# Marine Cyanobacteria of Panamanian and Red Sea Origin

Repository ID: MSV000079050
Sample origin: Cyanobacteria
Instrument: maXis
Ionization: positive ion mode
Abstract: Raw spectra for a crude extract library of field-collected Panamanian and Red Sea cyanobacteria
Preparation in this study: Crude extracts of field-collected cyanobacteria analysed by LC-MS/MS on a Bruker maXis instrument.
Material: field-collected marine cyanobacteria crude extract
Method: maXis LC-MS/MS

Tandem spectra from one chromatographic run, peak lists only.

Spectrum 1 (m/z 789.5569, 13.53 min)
top: 789.5463 | high: 279.0847, 677.4223, 678.4454, 786.5785, 787.5858 | mid: 235.0985, 548.3919, 675.4612, 730.5234

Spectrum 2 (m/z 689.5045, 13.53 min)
top: 689.4971 | high: 577.3683, 687.5131, 687.6501 | mid: 354.1335, 465.2461, 466.2500, 580.3875, 686.6400, 687.4556

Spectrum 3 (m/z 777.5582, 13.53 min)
top: 777.5485 | high: 249.0761, 775.5377 | mid: 221.0823, 267.0873, 285.0994, 497.3107, 521.3083, 773.5683, 775.6802

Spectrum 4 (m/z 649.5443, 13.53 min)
top: 649.5377 | high: 646.6239, 647.4290 | mid: 252.2800, 261.2462, 264.2714, 632.6363, 646.5400, 647.5033, 647.6287

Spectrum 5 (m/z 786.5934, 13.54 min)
top: 235.0980, 279.0892, 677.4221, 678.4418, 783.5031, 784.5076, 784.5644 | high: 207.0990, 565.2980, 674.4584

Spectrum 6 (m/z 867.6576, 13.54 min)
top: 362.1620, 519.3676, 810.5831, 812.5915, 865.6241 | high: 380.1681, 486.3545, 700.4779, 863.5425, 864.4832

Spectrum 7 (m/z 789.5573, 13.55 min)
top: 789.5460 | high: 279.0838, 677.4179, 786.5799 | mid: 235.0949, 617.4017, 678.4228, 679.4346, 729.5256, 787.5845

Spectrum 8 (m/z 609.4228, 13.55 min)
top: 606.5925, 607.5923 | high: 202.0517, 284.2573, 340.3210, 369.2077, 441.2294, 564.8985, 595.4938, 606.4362

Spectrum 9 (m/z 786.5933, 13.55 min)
top: 786.5828 | high: 235.0963, 279.0858, 565.2958, 617.3920, 674.4582, 677.4211, 678.4282, 729.5238, 784.5632

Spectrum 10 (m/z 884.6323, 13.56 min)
top: 884.6192 | high: 531.2336, 549.2596, 591.2590, 592.2528, 609.2669 | mid: 122.0941, 608.2639, 824.5991, 881.6832

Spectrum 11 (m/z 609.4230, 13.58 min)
top: 607.5891 | high: 120.0961, 284.2655, 340.3183, 441.2163, 523.2886, 606.3796, 606.4196 | mid: 350.2939, 369.2009

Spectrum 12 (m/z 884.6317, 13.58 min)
top: 328.1515, 374.1549, 531.2383, 548.2333, 549.2639, 559.2350, 591.2544, 609.2694, 824.6009, 882.6075

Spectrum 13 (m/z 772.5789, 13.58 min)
top: 391.2763 | high: 166.0944, 194.1260, 335.2196, 354.1583, 392.2794, 519.3655, 769.6795, 770.6581 | mid: 108.0818

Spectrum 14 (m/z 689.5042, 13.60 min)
top: 467.2586, 577.3665, 579.3851, 686.6534 | high: 297.1320, 465.2400, 580.3852, 687.5209, 687.6035, 687.6564

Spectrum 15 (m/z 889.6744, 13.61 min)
top: 885.6207, 886.6227 | high: 591.2586, 609.2665, 887.5707, 889.6750 | mid: 122.0970, 311.2434, 887.6304, 887.7130

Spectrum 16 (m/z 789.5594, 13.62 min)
top: 279.0854 | high: 207.1015, 280.0885, 297.0945, 617.3973, 677.4173, 729.5213, 730.5272, 786.5773, 787.5812

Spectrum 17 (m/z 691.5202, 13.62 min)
top: 579.3811, 689.4927 | high: 467.2551, 577.3660, 580.3792, 581.3871, 689.6580 | mid: 465.2454, 468.2659, 689.5918

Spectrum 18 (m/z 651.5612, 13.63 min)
top: 264.2646, 632.6221, 633.6428, 648.6243, 649.4421, 649.6312 | high: 481.2523, 482.4048, 648.4935, 648.5619

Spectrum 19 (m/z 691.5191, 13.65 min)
top: 579.3794, 689.4906 | high: 465.2340, 467.2546, 577.3638, 580.3839 | mid: 353.1139, 468.2681, 578.3641, 689.6634

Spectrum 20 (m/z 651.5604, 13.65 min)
top: 264.2639, 648.4387, 649.6260 | high: 158.0911, 247.2515, 551.4952, 632.6162, 633.6348, 648.6271, 649.4357

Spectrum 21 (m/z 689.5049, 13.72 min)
top: 465.2429, 577.3670, 578.3655, 579.3819 | high: 353.1135, 467.2568, 580.3789, 686.6516, 687.6542 | mid: 466.2439

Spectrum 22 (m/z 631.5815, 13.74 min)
top: 105.0698, 193.0808, 410.2532, 587.4120, 628.5833, 629.4246, 629.5106, 629.5533, 629.6551 | high: 96.0877

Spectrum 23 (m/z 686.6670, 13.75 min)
top: 465.2387, 577.3666, 578.3693, 684.6315 | high: 353.1209, 466.2365, 683.5265, 684.5421, 684.5823, 684.6918

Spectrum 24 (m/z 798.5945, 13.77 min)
top: 331.1038, 574.3212, 686.4478, 687.4557, 795.5876, 795.7220, 796.5980, 796.6750 | high: 531.4517, 540.2401

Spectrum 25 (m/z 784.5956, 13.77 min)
top: 279.0839 | high: 233.0776, 251.0896, 297.0952, 617.3965, 729.5192 | mid: 205.0828, 215.0663, 261.0726, 280.0852

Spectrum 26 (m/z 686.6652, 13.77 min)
top: 465.2428, 577.3603, 683.5338, 684.6373, 686.6551 | high: 578.3647, 579.3748, 683.4078, 683.5919, 684.5419

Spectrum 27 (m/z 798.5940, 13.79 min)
top: 686.4510 | high: 574.3289, 575.3256, 687.4542, 795.5944, 795.7266, 796.5996 | mid: 388.1284, 399.2181, 688.4554

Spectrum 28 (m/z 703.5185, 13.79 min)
top: 479.2506, 591.3845 | high: 279.0832, 480.2612, 593.3884, 699.6500, 700.5584, 700.6638, 701.5798, 701.6623

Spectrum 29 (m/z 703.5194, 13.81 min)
top: 479.2573, 591.3815 | high: 592.3840 | mid: 367.1319, 461.2457, 480.2580, 535.3121, 700.6169, 700.6701, 701.6576

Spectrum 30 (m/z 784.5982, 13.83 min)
top: 279.0849, 297.0959 | high: 205.0876, 233.0791, 261.0778, 353.1548, 617.4005, 677.4145, 729.5219, 782.6374

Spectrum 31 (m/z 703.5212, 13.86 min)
top: 591.3801 | high: 479.2567, 592.3835 | mid: 367.1324, 461.2444, 480.2592, 593.3856 | low: 535.3140, 647.4390, 648.4487

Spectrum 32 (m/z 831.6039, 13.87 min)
top: 146.1158, 147.1163, 150.1281, 607.3339, 719.4690, 827.7415, 828.7940, 829.6531 | high: 720.4571, 828.6584

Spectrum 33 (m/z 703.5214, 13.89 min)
top: 591.3847 | high: 479.2589, 592.3870 | mid: 461.2468, 480.2636, 593.3862 | low: 286.1422, 349.1234, 367.1364, 535.3192

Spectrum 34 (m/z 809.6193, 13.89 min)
top: 128.1072, 146.1154, 181.0472, 181.0867, 327.1454, 439.2632, 527.3543, 682.5280, 806.7488, 807.6554

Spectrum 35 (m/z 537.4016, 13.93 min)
top: 244.2031, 256.2704, 264.2681, 282.2759, 296.3369, 520.5079 | high: 252.2701, 265.2707, 495.2669, 535.4896

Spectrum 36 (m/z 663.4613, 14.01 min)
top: 439.2007, 495.2609, 496.2668 | high: 440.2049, 551.3196, 607.3842, 661.4473 | mid: 363.1662, 383.1384, 552.3274

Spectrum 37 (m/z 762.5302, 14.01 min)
top: 495.2634, 663.4486 | high: 439.2000, 496.2660, 551.3251, 552.3284, 607.3824, 664.4492, 665.4521 | mid: 440.2054

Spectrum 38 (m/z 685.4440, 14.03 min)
top: 685.4343 | low: 384.1488, 495.2630, 496.2602, 682.6187, 683.3600, 683.6257

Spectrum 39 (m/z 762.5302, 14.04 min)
top: 495.2640, 551.3252, 663.4530, 664.4551 | high: 496.2679, 553.3309, 607.3862, 725.3705 | mid: 552.3314, 665.4612

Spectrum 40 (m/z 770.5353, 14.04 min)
top: 108.0803 | high: 726.3737, 727.3775 | mid: 109.0806, 495.2545, 607.3737, 663.4604, 725.3760, 768.7228, 770.5240

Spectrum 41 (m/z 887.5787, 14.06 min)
top: 609.2697, 887.5671 | high: 549.2523, 591.2607, 608.2631, 610.2751 | mid: 531.2354, 548.2387, 550.2453, 592.2623

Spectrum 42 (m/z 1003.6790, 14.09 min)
top: 1000.7002, 1003.6713 | high: 1001.7144 | mid: 291.1237, 315.1249, 331.1172, 377.1230, 467.2628, 943.6436, 1001.5624

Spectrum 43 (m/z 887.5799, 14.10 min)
top: 609.2737, 887.5707 | high: 549.2509, 591.2628, 608.2654, 610.2760 | mid: 531.2414, 548.2435, 550.2549, 592.2654

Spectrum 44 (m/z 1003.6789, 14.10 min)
top: 1003.6707 | high: 377.1214, 1000.7057, 1001.7157 | mid: 331.1144, 395.1347, 434.1821, 943.6525, 944.6488, 999.7024

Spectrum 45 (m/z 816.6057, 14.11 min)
top: 816.5959 | mid: 150.1279, 151.1246, 158.0989, 604.4554, 704.4735, 705.4562, 706.4714, 813.6855, 814.7301

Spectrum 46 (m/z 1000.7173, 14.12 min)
top: 377.1247, 1000.7084 | high: 331.1263, 359.1126, 395.1364, 451.1951, 943.6616, 944.6440, 997.7241, 998.6907

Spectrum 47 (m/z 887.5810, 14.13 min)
top: 609.2725, 887.5707 | high: 549.2498, 591.2621, 592.2642, 608.2643, 610.2745 | mid: 548.2415, 550.2537, 611.2773

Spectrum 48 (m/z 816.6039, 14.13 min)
top: 816.5931 | high: 704.4739 | mid: 147.1130, 155.1526, 492.3427, 493.3311, 592.3369, 604.4440, 812.6609, 814.6185

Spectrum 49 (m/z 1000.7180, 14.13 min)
top: 1000.7036 | high: 377.1238, 395.1371, 943.6461, 997.7070, 998.6961 | mid: 349.1298, 378.1282, 434.1804, 831.5244
